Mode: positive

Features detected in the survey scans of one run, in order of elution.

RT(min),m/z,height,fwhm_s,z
4.50,737.393,2.0e1,4,-
4.50,363.170,1.5e1,3,-
4.51,801.237,3.9e1,4,-
4.51,593.139,3.0e1,4,-
4.51,577.145,2.1e1,5,-
4.52,653.125,3.3e1,4,-
4.52,682.147,1.9e1,5,-
4.53,596.164,6.0e1,2,-
4.53,154.989,1.6e1,5,-
4.54,579.177,4.6e1,6,-
4.56,115.962,1.5e1,3,-
4.57,186.958,5.3e1,16,-
4.57,711.176,2.6e1,3,-
4.57,171.991,1.7e1,10,-
4.57,758.209,4.2e1,3,-
4.57,117.936,1.2e1,3,-
4.59,143.116,1.7e1,6,-
4.62,115.966,2.3e1,15,-
4.62,348.165,2.0e1,3,-
4.63,767.160,1.2e1,4,-
4.63,107.069,1.1e1,4,-
4.63,363.145,1.8e1,3,-
4.63,591.106,1.4e1,3,-
4.65,358.139,6.7e1,3,-
4.65,543.181,4.2e1,4,-
4.65,193.080,2.8e1,3,-
4.66,323.128,5.5e1,4,-
4.66,577.142,2.8e1,5,-
4.67,609.166,3.1e1,4,-
4.67,554.236,1.2e1,5,-
4.68,609.177,3.3e1,4,-
4.68,111.982,2.5e1,9,-
4.69,626.166,1.2e1,3,-
4.70,331.152,5.5e1,3,-
4.70,169.975,1.9e1,7,-
4.70,112.954,1.5e1,4,-
4.72,141.958,4.8e1,33,-
4.73,114.966,1.6e1,8,-
4.74,145.933,1.8e1,4,-
4.74,171.994,1.7e1,8,-
4.74,448.097,1.3e1,3,-
4.75,655.185,4.2e1,4,1
4.76,479.117,3.9e1,3,-
4.77,143.955,1.2e1,13,-
4.79,625.181,2.4e1,4,-
4.79,114.970,1.3e1,4,-
4.79,128.954,7.1e1,21,-
4.79,285.172,4.8e1,3,-
4.79,487.211,2.0e1,3,-
4.81,110.017,1.7e1,19,-
4.81,159.959,1.5e1,6,-
4.81,145.929,1.4e1,6,-
4.82,707.225,3.3e1,3,-
4.82,156.973,1.9e1,4,-
4.83,186.957,5.0e1,11,-
4.84,112.017,2.6e1,11,-
4.85,679.088,3.0e1,4,-
4.85,805.215,6.0e1,3,-
4.85,177.053,4.7e1,5,-
4.85,147.043,4.1e1,3,-
4.85,812.675,3.7e1,3,-
4.85,813.165,3.4e1,4,-
4.85,798.163,3.2e1,4,2
4.85,796.126,2.6e1,4,-
4.86,1624.347,3.0e1,3,1
4.86,1566.311,1.8e1,4,-
4.87,1541.429,4.2e1,4,-
4.87,413.061,4.1e1,5,2
4.87,763.186,4.0e1,6,-
4.87,649.087,3.6e1,3,-
4.88,1595.327,3.9e1,4,-
4.88,797.651,3.8e1,5,1
4.88,156.965,1.2e1,4,-
4.89,770.199,3.2e1,3,-
4.89,414.065,2.3e1,5,-
4.90,625.167,2.1e1,8,-
4.90,143.957,1.4e1,6,-
4.91,385.130,4.6e1,4,-
4.91,463.123,3.2e1,3,-
4.91,100.504,1.3e1,4,-
4.94,717.185,1.2e1,4,-
4.96,579.168,2.8e1,4,-
4.96,171.993,1.4e1,4,-
4.96,273.161,2.2e1,5,-
4.97,567.174,2.9e1,4,-
4.97,159.966,1.2e1,6,-
4.98,182.191,5.4e1,5,-
4.98,273.171,2.0e1,5,-
5.00,128.951,6.6e1,12,-
5.00,594.268,3.4e1,7,-
5.00,169.976,2.1e1,12,-
5.01,487.210,5.0e1,2,-
5.01,112.014,2.9e1,10,-
5.02,671.189,2.7e1,4,-
5.03,594.255,2.9e1,4,-
5.04,569.313,4.5e1,2,-
5.04,661.182,2.5e1,4,-
5.05,186.958,6.0e1,21,-
5.06,111.983,2.7e1,19,-
5.07,655.183,3.1e1,3,-
